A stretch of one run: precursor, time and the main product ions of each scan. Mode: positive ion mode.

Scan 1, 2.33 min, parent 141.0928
[[78.9974, 22%]  [95.0875, 55%]  [97.0669, 56%]  [97.1065, 37%]  [97.9743, 30%]  [123.0572, 21%]  [123.0820, 60%]  [124.0892, 30%]  [126.1393, 38%]  [141.0895, 100%]]

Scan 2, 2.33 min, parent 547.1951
[[145.0560, 8%]  [163.0792, 25%]  [179.0051, 7%]  [187.1034, 16%]  [189.0630, 8%]  [199.1349, 9%]  [205.1149, 7%]  [229.1667, 8%]  [230.0282, 8%]  [231.0816, 10%]  [232.1314, 13%]  [233.0788, 13%]  [234.0870, 9%]  [242.1069, 9%]  [244.0781, 8%]  [251.0722, 9%]  [264.1231, 8%]  [287.1713, 8%]  [293.1376, 8%]  [315.1270, 7%]  [337.1072, 100%]  [337.1513, 14%]  [338.1064, 32%]  [339.1239, 12%]  [340.1810, 7%]  [343.1518, 15%]  [359.1205, 7%]  [365.1355, 29%]  [366.1171, 7%]  [373.6717, 9%]  [388.1423, 7%]  [470.2406, 8%]  [472.2516, 7%]  [512.2730, 7%]  [533.2338, 8%]  [544.2844, 7%]]

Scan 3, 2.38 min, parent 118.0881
[[99.0456, 20%]  [118.0872, 100%]]

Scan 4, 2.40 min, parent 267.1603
[[93.0727, 24%]  [103.0418, 31%]  [109.0640, 28%]  [111.0472, 21%]  [124.0536, 39%]  [124.0846, 29%]  [127.0808, 24%]  [146.1040, 24%]  [147.1209, 30%]  [151.0689, 31%]  [155.0876, 25%]  [155.1049, 23%]  [157.0495, 24%]  [157.0869, 49%]  [159.0789, 27%]  [160.0842, 24%]  [161.0986, 24%]  [165.0944, 24%]  [167.1073, 24%]  [169.1651, 24%]  [172.0836, 28%]  [206.1523, 28%]  [209.1164, 23%]  [214.1139, 22%]  [231.1418, 28%]  [233.1651, 28%]  [233.2228, 27%]  [234.0706, 32%]  [248.1359, 27%]  [249.1478, 47%]  [250.1494, 24%]  [252.1562, 23%]  [256.0984, 25%]  [263.0255, 28%]  [265.1475, 34%]  [267.1582, 100%]]

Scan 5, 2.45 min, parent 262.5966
[[80.9279, 20%]  [86.0717, 20%]  [105.0331, 19%]  [109.1057, 31%]  [111.0495, 24%]  [114.0080, 22%]  [119.0897, 18%]  [122.0692, 18%]  [135.0852, 23%]  [145.0849, 18%]  [158.9984, 55%]  [159.0869, 18%]  [159.1218, 21%]  [172.0906, 20%]  [175.0746, 20%]  [177.1299, 21%]  [187.0841, 20%]  [192.1480, 18%]  [197.1205, 18%]  [206.0728, 18%]  [207.0996, 30%]  [209.1561, 39%]  [215.1307, 18%]  [225.1105, 20%]  [227.0770, 35%]  [229.1429, 32%]  [236.0806, 25%]  [243.0670, 20%]  [243.0918, 19%]  [243.1270, 21%]  [245.1211, 40%]  [245.1438, 18%]  [245.2319, 20%]  [250.1217, 19%]  [251.0887, 100%]  [260.0949, 25%]]

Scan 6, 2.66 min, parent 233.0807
[[76.0657, 15%]  [96.0906, 16%]  [97.1026, 22%]  [103.0440, 22%]  [105.0351, 15%]  [105.0738, 14%]  [111.0440, 15%]  [125.0978, 47%]  [141.0901, 14%]  [143.1087, 33%]  [155.0755, 17%]  [155.1101, 17%]  [159.1017, 17%]  [173.0475, 12%]  [179.1355, 18%]  [179.8920, 16%]  [181.1285, 13%]  [197.0924, 13%]  [197.1211, 25%]  [199.1071, 14%]  [200.0870, 18%]  [202.0348, 13%]  [205.0666, 12%]  [207.0526, 12%]  [214.0903, 17%]  [214.1491, 18%]  [215.0197, 17%]  [215.1237, 20%]  [215.1451, 13%]  [216.1289, 17%]  [216.8396, 14%]  [217.0533, 17%]  [217.1110, 15%]  [217.1514, 27%]  [218.1060, 42%]  [233.0800, 100%]]

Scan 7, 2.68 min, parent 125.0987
[[79.0576, 20%]  [84.9607, 45%]  [97.0674, 12%]  [97.1028, 30%]  [107.0855, 16%]  [125.0994, 100%]]

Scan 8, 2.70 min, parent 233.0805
[[81.9630, 22%]  [101.0658, 18%]  [105.0391, 18%]  [125.0949, 35%]  [127.0720, 17%]  [133.1049, 12%]  [141.0994, 19%]  [145.0704, 22%]  [151.0446, 12%]  [153.0988, 17%]  [157.0870, 17%]  [159.1016, 21%]  [167.0748, 19%]  [171.1047, 15%]  [172.0890, 16%]  [178.0966, 18%]  [179.0047, 19%]  [179.0370, 14%]  [181.0936, 14%]  [184.0590, 14%]  [188.0966, 14%]  [193.1272, 20%]  [195.0964, 18%]  [197.0114, 14%]  [197.1208, 18%]  [202.1053, 20%]  [209.0712, 22%]  [214.2275, 17%]  [214.7778, 14%]  [215.1349, 19%]  [216.1375, 9%]  [217.1035, 16%]  [217.1499, 37%]  [218.0824, 19%]  [221.0663, 21%]  [233.0802, 100%]]

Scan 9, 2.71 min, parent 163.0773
[[89.0608, 17%]  [91.0377, 32%]  [97.9959, 29%]  [102.0153, 19%]  [103.0197, 25%]  [105.0364, 79%]  [106.0398, 30%]  [117.0397, 30%]  [120.0786, 12%]  [121.0652, 20%]  [123.0848, 42%]  [135.0430, 24%]  [139.9862, 27%]  [140.0177, 6%]  [141.9792, 20%]  [149.0139, 37%]  [153.0521, 32%]  [158.9988, 21%]  [163.0792, 100%]]

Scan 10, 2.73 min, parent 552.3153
[[95.0624, 9%]  [111.0850, 9%]  [155.9678, 9%]  [156.0785, 37%]  [163.0777, 9%]  [167.0388, 10%]  [177.1111, 9%]  [181.0494, 55%]  [188.9618, 12%]  [201.0919, 9%]  [213.1174, 9%]  [214.0878, 9%]  [229.1365, 9%]  [235.0978, 9%]  [239.1236, 12%]  [244.0314, 9%]  [251.1512, 13%]  [256.1634, 20%]  [260.0840, 9%]  [265.1092, 14%]  [267.1490, 9%]  [269.1643, 20%]  [270.1544, 9%]  [279.1417, 9%]  [284.1630, 21%]  [285.1598, 11%]  [295.1148, 9%]  [297.1742, 10%]  [303.1357, 11%]  [307.1235, 9%]  [309.1622, 12%]  [311.1519, 11%]  [337.0994, 16%]  [339.1102, 9%]  [550.0873, 9%]  [552.3132, 100%]]

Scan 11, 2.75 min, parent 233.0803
[[94.0284, 14%]  [105.0717, 8%]  [123.8369, 6%]  [125.1144, 8%]  [138.1446, 9%]  [141.1018, 9%]  [143.1113, 9%]  [149.0673, 12%]  [153.1333, 8%]  [156.1342, 10%]  [165.0920, 9%]  [165.8413, 5%]  [167.0775, 11%]  [175.0327, 8%]  [179.0068, 9%]  [184.0752, 8%]  [186.0954, 9%]  [188.0394, 13%]  [192.0431, 15%]  [193.0582, 7%]  [197.0492, 13%]  [197.1175, 4%]  [199.0143, 9%]  [199.1012, 10%]  [202.0545, 9%]  [202.0884, 14%]  [203.2147, 4%]  [209.0655, 16%]  [214.0879, 10%]  [216.1434, 9%]  [219.0317, 9%]  [221.0546, 7%]  [227.0741, 11%]  [231.1270, 7%]  [231.1512, 10%]  [233.0798, 100%]]

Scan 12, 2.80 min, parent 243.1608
[[85.0639, 30%]  [89.0608, 31%]  [100.0512, 39%]  [101.0646, 65%]  [117.1085, 31%]  [119.0830, 26%]  [121.1022, 33%]  [125.0962, 51%]  [143.1077, 100%]  [149.1037, 28%]  [153.0546, 33%]  [161.1037, 30%]  [162.1019, 34%]  [163.1134, 42%]  [165.1278, 36%]  [167.1057, 33%]  [183.1069, 58%]  [185.0664, 41%]  [188.9756, 36%]  [191.1048, 36%]  [199.0591, 34%]  [201.0357, 32%]  [201.0892, 31%]  [206.0526, 28%]  [207.1043, 97%]  [207.1375, 41%]  [208.1584, 30%]  [209.1200, 29%]  [214.1053, 40%]  [215.0780, 29%]  [224.1339, 35%]  [225.1460, 44%]  [226.1481, 43%]  [227.1308, 30%]  [227.1729, 26%]  [234.0951, 27%]]

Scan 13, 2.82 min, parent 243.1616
[[91.0549, 34%]  [95.0846, 42%]  [99.0457, 83%]  [99.0813, 42%]  [107.0855, 37%]  [109.0663, 50%]  [124.9900, 43%]  [125.0589, 45%]  [125.0998, 100%]  [127.0833, 38%]  [135.1286, 41%]  [137.0278, 54%]  [143.1070, 36%]  [144.0810, 46%]  [144.1140, 48%]  [149.0947, 63%]  [161.0661, 56%]  [163.1186, 46%]  [167.1068, 68%]  [171.0789, 37%]  [173.0528, 50%]  [173.1025, 79%]  [179.1105, 66%]  [181.0564, 37%]  [183.1003, 34%]  [189.0086, 38%]  [200.2306, 44%]  [201.0838, 50%]  [206.1180, 38%]  [209.1203, 43%]  [223.0721, 39%]  [224.1458, 43%]  [225.1127, 84%]  [225.1487, 35%]  [227.1191, 44%]  [227.1244, 43%]]

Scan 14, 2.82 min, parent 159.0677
[[81.0711, 18%]  [90.9525, 19%]  [95.0892, 50%]  [97.0635, 42%]  [97.9960, 12%]  [98.9795, 22%]  [112.9953, 26%]  [113.0963, 33%]  [114.0951, 26%]  [122.1087, 18%]  [123.0838, 24%]  [137.0580, 7%]  [141.0914, 35%]  [141.1326, 16%]  [142.0978, 17%]  [147.0501, 27%]  [156.0497, 20%]  [159.0679, 100%]]

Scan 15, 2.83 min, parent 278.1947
[[91.0580, 18%]  [95.0897, 15%]  [111.0516, 16%]  [113.0718, 15%]  [113.8510, 16%]  [125.0978, 15%]  [131.0560, 16%]  [135.0824, 15%]  [139.1137, 17%]  [146.0755, 15%]  [146.1067, 18%]  [179.0026, 16%]  [195.0189, 18%]  [196.0529, 16%]  [205.1122, 17%]  [205.1436, 20%]  [206.9670, 19%]  [211.0780, 17%]  [223.1374, 16%]  [225.0896, 22%]  [231.1242, 29%]  [233.0768, 16%]  [233.1310, 26%]  [234.1246, 18%]  [237.1082, 18%]  [243.1303, 15%]  [243.1596, 41%]  [247.0876, 18%]  [248.1011, 16%]  [259.0944, 16%]  [259.1481, 16%]  [260.1165, 18%]  [263.1583, 16%]  [269.0710, 16%]  [275.0833, 15%]  [278.1913, 100%]]

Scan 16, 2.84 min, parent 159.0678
[[95.0859, 10%]  [96.0887, 12%]  [97.0636, 2%]  [99.0497, 13%]  [99.0791, 14%]  [103.0400, 15%]  [106.9981, 16%]  [112.0763, 16%]  [113.0972, 12%]  [117.0592, 11%]  [123.0662, 9%]  [124.0916, 5%]  [128.9728, 3%]  [141.0896, 16%]  [142.0950, 13%]  [143.0877, 15%]  [146.9948, 13%]  [147.0502, 3%]  [154.9642, 9%]  [159.0676, 100%]]

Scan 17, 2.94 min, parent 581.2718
[[97.0282, 3%]  [132.1034, 3%]  [137.0599, 5%]  [155.0160, 4%]  [157.0795, 3%]  [167.0749, 3%]  [181.0509, 4%]  [201.9697, 4%]  [249.1521, 4%]  [255.0900, 3%]  [257.0921, 3%]  [264.1554, 3%]  [266.1400, 3%]  [266.1915, 4%]  [267.1599, 100%]  [268.1623, 23%]  [269.1389, 4%]  [269.1632, 5%]  [285.1360, 5%]  [286.1280, 3%]  [300.1838, 4%]  [311.1380, 3%]  [317.2939, 3%]  [319.0941, 4%]  [335.1924, 4%]  [337.1059, 18%]  [358.1337, 4%]  [369.1281, 3%]  [401.1646, 5%]  [447.1246, 3%]  [523.2783, 4%]  [545.2975, 3%]  [553.0923, 3%]  [561.3058, 4%]  [578.1832, 3%]  [578.3212, 3%]]

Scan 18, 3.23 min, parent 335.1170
[[105.0359, 18%]  [145.0194, 3%]  [149.0605, 3%]  [160.9935, 7%]  [161.9965, 1%]  [163.0310, 2%]  [179.0038, 3%]  [197.0154, 2%]  [207.0554, 7%]  [225.0661, 1%]  [230.0733, 100%]  [231.0750, 5%]  [232.0709, 3%]  [249.0468, 4%]  [250.0468, 1%]  [267.0573, 6%]  [268.0618, 1%]  [285.0665, 3%]]

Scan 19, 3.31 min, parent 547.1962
[[115.0739, 2%]  [125.0967, 2%]  [135.0824, 2%]  [155.0681, 2%]  [167.0391, 2%]  [173.1339, 2%]  [181.0518, 3%]  [184.0727, 2%]  [185.9845, 2%]  [217.1618, 2%]  [225.1125, 3%]  [233.0807, 12%]  [249.1543, 3%]  [269.1840, 2%]  [292.2129, 2%]  [303.1194, 2%]  [304.1164, 2%]  [314.0731, 2%]  [328.1284, 2%]  [335.1476, 4%]  [335.2970, 2%]  [336.8604, 2%]  [337.1067, 100%]  [337.1921, 3%]  [337.2594, 2%]  [337.7585, 2%]  [338.1095, 19%]  [339.1104, 2%]  [340.1242, 2%]  [344.2043, 2%]  [389.2048, 2%]  [397.1314, 2%]  [442.1270, 2%]  [452.1624, 2%]  [473.6873, 2%]  [545.3011, 3%]]

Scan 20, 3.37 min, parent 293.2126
[[99.0813, 43%]  [105.0534, 57%]  [111.0797, 50%]  [113.0632, 47%]  [115.0418, 45%]  [119.0852, 44%]  [122.1064, 47%]  [125.0944, 48%]  [133.1026, 44%]  [135.1216, 49%]  [138.1002, 49%]  [140.1142, 46%]  [151.1131, 100%]  [153.0956, 65%]  [157.1012, 51%]  [159.0540, 45%]  [160.9946, 47%]  [169.0774, 59%]  [183.1103, 46%]  [183.1352, 57%]  [189.1423, 43%]  [193.1273, 59%]  [209.1575, 47%]  [215.1493, 62%]  [233.1654, 47%]  [234.0891, 51%]  [237.1553, 50%]  [241.1411, 85%]  [245.0730, 45%]  [251.1001, 49%]  [251.1241, 52%]  [257.1935, 67%]  [259.1518, 92%]  [271.1213, 44%]  [276.1769, 45%]  [277.1506, 84%]]

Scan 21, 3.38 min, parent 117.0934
[[75.0307, 9%]  [76.9350, 7%]  [83.0555, 8%]  [84.9686, 6%]  [88.0513, 8%]  [89.0635, 17%]  [90.0617, 5%]  [99.0813, 4%]  [99.9499, 6%]  [101.0639, 3%]  [104.8864, 3%]  [117.0917, 100%]]

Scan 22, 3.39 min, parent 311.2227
[[93.0671, 42%]  [107.0910, 45%]  [109.0673, 71%]  [124.0804, 50%]  [130.0857, 65%]  [142.0124, 47%]  [147.1190, 84%]  [152.0798, 42%]  [153.1481, 42%]  [155.1109, 62%]  [157.1020, 41%]  [167.1430, 45%]  [171.0814, 44%]  [171.1163, 73%]  [175.1511, 44%]  [185.1178, 43%]  [191.1132, 42%]  [192.0624, 44%]  [193.1263, 44%]  [198.0956, 47%]  [207.0641, 42%]  [219.1406, 50%]  [233.1996, 51%]  [235.1091, 40%]  [237.1466, 51%]  [242.0853, 46%]  [275.1954, 85%]  [277.1489, 51%]  [277.1854, 62%]  [293.1479, 40%]  [293.2104, 73%]  [293.2379, 49%]  [294.2149, 71%]  [295.1868, 53%]  [309.1731, 42%]  [311.2193, 100%]]

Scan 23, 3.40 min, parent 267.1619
[[95.0470, 34%]  [105.0725, 38%]  [115.0916, 45%]  [122.0999, 35%]  [131.0944, 44%]  [141.0192, 37%]  [145.1093, 35%]  [149.0649, 48%]  [150.1128, 42%]  [151.0784, 41%]  [151.1158, 35%]  [152.0839, 62%]  [153.0989, 35%]  [159.1317, 40%]  [166.0923, 40%]  [166.1230, 35%]  [168.1172, 33%]  [171.1167, 37%]  [177.0901, 33%]  [177.1271, 39%]  [178.0941, 37%]  [179.0743, 38%]  [180.1427, 38%]  [210.0885, 35%]  [218.0972, 42%]  [221.0790, 39%]  [224.1361, 34%]  [227.9107, 33%]  [230.1248, 35%]  [231.2207, 35%]  [232.1420, 60%]  [239.1344, 35%]  [246.1104, 44%]  [248.1604, 33%]  [249.1164, 47%]  [249.1488, 100%]]

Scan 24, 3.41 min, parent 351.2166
[[85.0653, 5%]  [95.0606, 7%]  [105.0718, 6%]  [107.0926, 5%]  [109.0679, 5%]  [111.0788, 6%]  [125.1033, 5%]  [139.0597, 6%]  [144.0714, 6%]  [150.0642, 5%]  [151.0929, 8%]  [163.1109, 5%]  [167.0339, 5%]  [169.1033, 5%]  [187.1546, 6%]  [233.1048, 6%]  [235.0959, 6%]  [236.0856, 5%]  [262.1852, 5%]  [267.0941, 5%]  [289.1557, 5%]  [293.7065, 5%]  [296.2192, 5%]  [301.0940, 5%]  [302.2092, 6%]  [321.1797, 5%]  [331.0804, 5%]  [332.2272, 11%]  [332.2752, 5%]  [333.1770, 5%]  [333.2094, 9%]  [333.2434, 5%]  [333.3004, 5%]  [335.1464, 5%]  [349.2000, 8%]  [351.2165, 100%]]

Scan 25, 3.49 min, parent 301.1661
[[95.0819, 33%]  [97.0693, 29%]  [99.0417, 29%]  [107.0864, 36%]  [115.0866, 31%]  [132.0292, 33%]  [135.1169, 29%]  [137.0635, 53%]  [137.0947, 33%]  [141.0900, 32%]  [150.1006, 28%]  [153.0938, 28%]  [155.1423, 34%]  [156.8729, 35%]  [157.1219, 34%]  [162.0817, 28%]  [163.1170, 63%]  [173.0971, 33%]  [173.1468, 31%]  [180.0679, 29%]  [181.1285, 31%]  [183.0007, 36%]  [200.0617, 36%]  [200.1714, 33%]  [209.1195, 40%]  [223.0927, 30%]  [227.1310, 100%]  [240.2854, 33%]  [249.1834, 44%]  [259.0831, 43%]  [283.1577, 83%]  [283.1814, 43%]  [285.1671, 29%]  [286.1348, 29%]  [295.1082, 28%]  [299.1928, 29%]]

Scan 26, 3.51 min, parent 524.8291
[[89.0626, 61%]  [123.0859, 29%]  [127.0765, 27%]  [133.0891, 100%]  [141.0900, 25%]  [144.0808, 30%]  [161.1189, 41%]  [166.0973, 27%]  [178.1258, 26%]  [188.1033, 28%]  [199.1250, 53%]  [202.0997, 26%]  [209.0798, 47%]  [221.1445, 49%]  [232.1305, 27%]  [243.1565, 30%]  [252.1768, 32%]  [255.1451, 28%]  [259.1040, 26%]  [262.1354, 32%]  [265.0769, 25%]  [281.1463, 27%]  [285.1402, 30%]  [297.1686, 32%]  [309.1285, 26%]  [317.1792, 29%]  [327.1039, 43%]  [337.1057, 78%]  [338.1125, 69%]  [360.6527, 30%]  [410.2308, 27%]  [411.7057, 28%]  [479.2428, 28%]  [507.2491, 29%]  [523.2530, 39%]  [523.2883, 62%]]

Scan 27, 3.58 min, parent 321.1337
[[97.0711, 10%]  [107.0862, 9%]  [113.1117, 8%]  [121.0533, 8%]  [130.1649, 8%]  [137.0624, 7%]  [137.0950, 7%]  [139.0746, 7%]  [141.0922, 8%]  [145.0894, 9%]  [150.0614, 8%]  [164.0564, 7%]  [167.0413, 9%]  [169.1055, 7%]  [171.0993, 8%]  [179.0315, 8%]  [189.0983, 7%]  [204.0995, 9%]  [205.1232, 7%]  [219.1520, 7%]  [221.0720, 7%]  [221.1033, 7%]  [234.1131, 7%]  [236.1309, 8%]  [245.1037, 7%]  [245.1380, 7%]  [247.0621, 8%]  [260.1608, 8%]  [265.1483, 7%]  [271.1176, 7%]  [273.1015, 7%]  [273.1672, 9%]  [277.2065, 9%]  [285.1198, 8%]  [305.1784, 11%]  [321.1333, 100%]]

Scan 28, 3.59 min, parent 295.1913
[[80.8848, 35%]  [86.0973, 33%]  [96.0924, 33%]  [97.0692, 39%]  [101.0478, 37%]  [107.0912, 53%]  [111.0451, 36%]  [111.0817, 38%]  [125.0697, 34%]  [127.0786, 40%]  [151.0468, 32%]  [151.0786, 33%]  [151.1177, 40%]  [153.1297, 34%]  [159.1149, 53%]  [163.0802, 44%]  [167.0747, 44%]  [169.1521, 36%]  [179.1060, 36%]  [180.1023, 33%]  [181.0801, 42%]  [183.0838, 35%]  [195.1030, 36%]  [197.1200, 33%]  [210.1329, 34%]  [217.1584, 34%]  [223.0538, 34%]  [231.0632, 38%]  [235.1788, 47%]  [237.0922, 100%]  [242.2953, 34%]  [263.0803, 37%]  [263.1286, 54%]  [264.1098, 40%]  [277.1052, 45%]  [277.1439, 33%]]

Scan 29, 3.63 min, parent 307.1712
[[86.0604, 23%]  [92.0571, 23%]  [95.0888, 27%]  [99.0811, 20%]  [99.1187, 22%]  [107.0497, 55%]  [111.0429, 21%]  [121.1044, 22%]  [126.1033, 25%]  [131.0526, 22%]  [145.0630, 22%]  [147.0818, 50%]  [180.0703, 23%]  [188.1127, 22%]  [189.1300, 40%]  [191.0798, 22%]  [191.1485, 23%]  [193.0855, 23%]  [199.1205, 23%]  [205.0491, 28%]  [221.1192, 22%]  [223.1338, 24%]  [241.1084, 21%]  [249.1191, 24%]  [256.1618, 23%]  [256.1936, 26%]  [263.0930, 21%]  [273.1821, 22%]  [278.1375, 21%]  [289.1796, 37%]  [291.1652, 25%]  [291.1933, 25%]  [305.1519, 25%]  [305.1715, 34%]  [305.2051, 23%]  [307.1675, 100%]]

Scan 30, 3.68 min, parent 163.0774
[[86.0807, 3%]  [89.0626, 10%]  [105.0349, 58%]  [105.9374, 22%]  [106.0397, 33%]  [112.0066, 21%]  [115.1398, 30%]  [145.0175, 19%]  [145.0702, 24%]  [151.0664, 19%]  [154.8401, 20%]  [163.0794, 100%]]

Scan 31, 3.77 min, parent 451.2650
[[96.9242, 13%]  [97.1024, 17%]  [102.0694, 14%]  [103.0397, 13%]  [107.0867, 18%]  [109.0659, 15%]  [123.0854, 26%]  [161.0630, 14%]  [164.1021, 13%]  [171.1017, 16%]  [177.1149, 17%]  [196.0885, 13%]  [212.0968, 12%]  [212.1373, 12%]  [221.1368, 27%]  [222.8043, 12%]  [227.1278, 17%]  [237.1073, 12%]  [244.1055, 13%]  [245.1446, 26%]  [284.1536, 16%]  [287.1481, 20%]  [292.1270, 13%]  [300.1901, 12%]  [335.1801, 26%]  [393.2275, 17%]  [413.2172, 19%]  [415.2160, 14%]  [417.2546, 14%]  [418.2855, 14%]  [431.2277, 36%]  [433.2543, 15%]  [435.2709, 15%]  [449.2150, 23%]  [449.2547, 41%]  [451.2665, 100%]]

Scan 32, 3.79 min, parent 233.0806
[[96.0611, 4%]  [101.1176, 4%]  [105.0340, 11%]  [106.0416, 6%]  [111.9181, 5%]  [145.0629, 4%]  [155.0132, 6%]  [159.1088, 3%]  [160.9924, 4%]  [169.1282, 8%]  [179.0020, 4%]  [179.1111, 5%]  [183.0890, 5%]  [184.0694, 6%]  [187.8455, 5%]  [191.0275, 4%]  [197.1198, 3%]  [198.0195, 4%]  [198.0867, 4%]  [199.2410, 4%]  [201.1142, 4%]  [203.7984, 4%]  [205.0518, 6%]  [205.2341, 7%]  [207.0550, 3%]  [209.0676, 5%]  [210.1125, 4%]  [215.0905, 3%]  [215.1323, 5%]  [217.0863, 3%]  [217.1377, 5%]  [218.0702, 5%]  [220.2273, 3%]  [221.9949, 3%]  [228.7812, 5%]  [233.0803, 100%]]

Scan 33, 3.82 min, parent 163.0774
[[92.0303, 28%]  [93.0688, 20%]  [98.9742, 23%]  [105.0331, 52%]  [128.9565, 10%]  [131.0531, 23%]  [139.9912, 37%]  [144.0806, 21%]  [145.0749, 23%]  [151.0712, 43%]  [153.0273, 21%]  [155.0033, 26%]  [160.0555, 43%]  [163.0793, 100%]]

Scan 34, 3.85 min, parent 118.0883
[[79.8903, 13%]  [118.0888, 100%]]

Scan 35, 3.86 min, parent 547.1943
[[113.1011, 6%]  [139.0782, 5%]  [145.0665, 5%]  [151.0752, 6%]  [177.0580, 4%]  [181.1229, 5%]  [186.1196, 6%]  [193.1077, 5%]  [198.9355, 5%]  [205.1374, 4%]  [215.1389, 5%]  [219.1050, 6%]  [223.0656, 5%]  [225.1491, 5%]  [233.0797, 21%]  [235.1370, 5%]  [249.0784, 5%]  [271.0947, 4%]  [276.1223, 6%]  [284.1338, 5%]  [285.1869, 6%]  [291.2005, 8%]  [319.1517, 8%]  [335.1837, 10%]  [337.1057, 100%]  [338.1096, 22%]  [363.2013, 6%]  [367.0987, 6%]  [385.1234, 5%]  [415.2260, 5%]  [440.1361, 4%]  [495.3327, 5%]  [511.2901, 5%]  [513.2222, 7%]  [544.3640, 5%]  [545.3112, 13%]]

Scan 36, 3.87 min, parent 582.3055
[[81.0333, 14%]  [107.0533, 12%]  [121.0673, 10%]  [159.1164, 10%]  [169.1081, 10%]  [177.1215, 10%]  [184.0749, 100%]  [185.0797, 16%]  [195.0684, 11%]  [195.1378, 11%]  [197.8715, 10%]  [204.1432, 11%]  [221.1104, 13%]  [235.1763, 10%]  [249.0815, 10%]  [256.0919, 10%]  [267.1580, 22%]  [285.1647, 10%]  [286.2050, 10%]  [303.1285, 10%]  [333.1811, 10%]  [337.1072, 17%]  [337.1588, 12%]  [338.1099, 16%]  [357.0523, 15%]  [365.1398, 16%]  [369.1964, 16%]  [378.2232, 11%]  [379.1361, 13%]  [388.2006, 10%]  [419.7060, 10%]  [515.2958, 10%]  [518.1608, 11%]  [520.2670, 10%]  [579.3450, 12%]  [582.3030, 68%]]

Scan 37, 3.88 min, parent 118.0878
[[86.1064, 16%]  [99.0138, 21%]  [99.0454, 12%]  [114.8689, 13%]  [118.0882, 100%]]

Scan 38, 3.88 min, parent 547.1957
[[95.0526, 4%]  [105.0348, 4%]  [132.1009, 4%]  [137.0633, 5%]  [156.2060, 4%]  [171.1096, 4%]  [174.1497, 4%]  [190.0616, 4%]  [195.0988, 4%]  [209.1168, 4%]  [223.0595, 4%]  [227.1395, 4%]  [231.1162, 7%]  [233.0798, 19%]  [234.0878, 9%]  [254.1479, 4%]  [261.0720, 4%]  [267.1551, 4%]  [303.1525, 4%]  [309.1734, 4%]  [337.1067, 100%]  [337.1732, 6%]  [338.1069, 29%]  [338.1741, 6%]  [339.1148, 4%]  [339.1814, 4%]  [369.2497, 4%]  [375.2982, 4%]  [443.1671, 4%]  [473.3584, 5%]  [491.3104, 4%]  [493.2828, 4%]  [526.2325, 4%]  [531.2621, 5%]  [544.2740, 4%]  [545.2682, 4%]]

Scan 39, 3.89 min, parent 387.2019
[[97.1122, 45%]  [99.0811, 46%]  [101.1256, 45%]  [107.0471, 44%]  [107.1060, 53%]  [109.0472, 41%]  [137.0633, 42%]  [143.0834, 42%]  [145.1132, 42%]  [153.0603, 43%]  [161.0974, 44%]  [167.0659, 50%]  [175.0836, 42%]  [176.0727, 45%]  [178.0778, 42%]  [183.1456, 75%]  [191.0715, 93%]  [207.1380, 42%]  [209.1743, 48%]  [210.1225, 45%]  [211.1368, 45%]  [213.1133, 55%]  [242.0507, 45%]  [243.0507, 41%]  [245.0800, 49%]  [269.1436, 50%]  [279.2159, 48%]  [323.0887, 74%]  [333.2086, 81%]  [333.7253, 47%]  [335.2209, 71%]  [351.2189, 92%]  [355.6749, 51%]  [385.2228, 79%]  [385.3036, 62%]  [387.2021, 100%]]

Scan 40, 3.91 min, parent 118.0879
[[87.9460, 8%]  [88.2333, 20%]  [92.2783, 7%]  [95.5046, 17%]  [118.0891, 100%]]

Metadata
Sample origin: Homo sapiens
MS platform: maXis
Preparation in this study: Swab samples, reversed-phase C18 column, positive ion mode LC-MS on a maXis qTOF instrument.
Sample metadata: method: C18 column, positive mode, maXis; material: skin swab, chest
Study: Surferbiome Morocco
Keywords: surferbiome, americangut
